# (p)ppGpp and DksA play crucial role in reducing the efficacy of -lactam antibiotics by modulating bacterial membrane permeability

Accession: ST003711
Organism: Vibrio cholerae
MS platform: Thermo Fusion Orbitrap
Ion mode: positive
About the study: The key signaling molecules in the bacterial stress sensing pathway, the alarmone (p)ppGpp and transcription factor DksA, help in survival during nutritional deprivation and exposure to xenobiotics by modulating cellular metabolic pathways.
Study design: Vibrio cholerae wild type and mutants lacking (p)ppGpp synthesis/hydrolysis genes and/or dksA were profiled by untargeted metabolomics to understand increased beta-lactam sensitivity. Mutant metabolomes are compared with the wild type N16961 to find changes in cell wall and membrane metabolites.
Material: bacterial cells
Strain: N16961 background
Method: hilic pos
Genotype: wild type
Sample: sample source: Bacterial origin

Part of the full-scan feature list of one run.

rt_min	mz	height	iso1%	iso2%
2.41	248.222	9.6e3	-	-
2.41	261.037	9.5e3	-	-
2.41	721.506	8.9e3	-	-
2.41	502.244	7.3e3	-	-
2.41	139.075	6.5e3	-	-
2.44	320.717	5.1e4	-	-
2.44	410.623	4.0e4	-	-
2.44	124.407	2.9e4	-	-
2.44	123.673	2.9e4	-	-
2.44	195.113	2.1e4	-	-
2.44	536.165	1.9e4	-	-
2.44	124.057	1.8e4	-	-
2.44	546.509	1.4e4	-	-
2.44	560.486	9.4e3	-	-
2.44	324.712	8.2e3	-	-
2.44	884.496	8.1e3	-	-
2.44	139.070	7.4e3	-	-
2.44	885.457	7.2e3	-	-
2.44	738.528	7.1e3	-	-
2.44	136.076	6.2e3	-	-
2.47	218.175	5.1e4	-	-
2.47	366.064	4.6e4	-	-
2.47	661.793	2.0e4	-	-
2.47	137.059	1.9e4	-	-
2.47	258.170	1.8e4	-	-
2.47	882.499	1.6e4	-	-
2.47	495.957	1.1e4	-	-
2.47	312.326	9.5e3	-	-
2.47	878.505	9.5e3	-	-
2.47	172.851	9.0e3	-	-
2.47	368.242	8.3e3	-	-
2.47	611.185	6.7e3	-	-
2.47	692.513	6.7e3	-	-
2.49	365.069	7.2e4	-	-
2.49	414.215	4.0e4	24	-
2.49	384.163	1.9e4	-	-
2.49	534.291	1.2e4	-	-
2.49	330.104	1.1e4	-	-
2.49	421.317	9.9e3	-	-
2.49	207.076	9.4e3	-	-
2.49	359.984	7.8e3	-	-
2.49	282.279	7.0e3	-	-
2.49	689.495	7.0e3	-	-
2.52	434.313	4.3e4	-	-
2.52	244.264	3.8e4	-	-
2.52	342.105	1.1e4	-	-
2.52	449.349	1.1e4	-	-
2.52	564.338	1.0e4	-	-
2.52	349.095	9.4e3	-	-
2.52	408.902	8.6e3	-	-
2.52	226.180	6.6e3	-	-
2.52	499.338	6.4e3	-	-
2.52	144.138	5.8e3	-	-
2.52	302.305	5.7e3	-	-
2.55	170.092	6.9e4	-	-
2.55	558.038	4.7e4	-	-
2.55	272.186	4.0e4	-	-
2.55	308.866	3.6e4	-	-
2.55	232.936	2.9e4	-	-
2.55	290.895	2.8e4	-	-
2.55	165.051	2.4e4	-	-
2.55	380.801	2.4e4	-	-
2.55	137.026	2.3e4	-	-
2.55	382.799	2.0e4	-	-
2.55	350.327	1.8e4	-	-
2.55	137.061	1.7e4	-	-
2.55	343.267	1.7e4	-	-
2.55	595.994	1.5e4	-	-
2.55	364.827	1.4e4	-	-
2.55	357.116	1.4e4	-	-
2.55	354.285	1.3e4	-	-
2.55	542.064	1.3e4	-	-
2.55	456.731	1.2e4	-	-
2.55	342.239	1.1e4	-	-
2.55	454.734	9.1e3	-	-
2.55	728.463	8.4e3	-	-
2.55	110.060	7.1e3	-	-
2.58	196.984	4.9e4	-	-
2.58	222.977	2.3e4	-	-
2.58	119.035	2.1e4	-	-
2.58	137.031	1.8e4	-	-
2.58	296.910	1.6e4	-	-
2.58	137.140	1.4e4	-	-
2.58	131.082	1.1e4	-	-
2.58	707.901	1.1e4	-	-
2.58	187.126	1.0e4	-	-
2.58	358.099	8.6e3	-	-
2.58	196.952	7.2e3	-	-
2.58	200.023	6.7e3	-	-
2.58	367.067	6.7e3	-	-
2.61	175.999	7.3e4	-	-
2.61	286.311	4.1e4	-	-
2.61	689.168	2.1e4	-	-
2.61	137.473	1.9e4	-	-
2.61	325.102	1.9e4	-	-
2.61	136.621	1.9e4	-	-
2.61	322.867	1.3e4	-	-
2.61	184.144	1.2e4	-	-
2.61	226.048	1.2e4	-	-
2.61	356.965	9.9e3	-	-
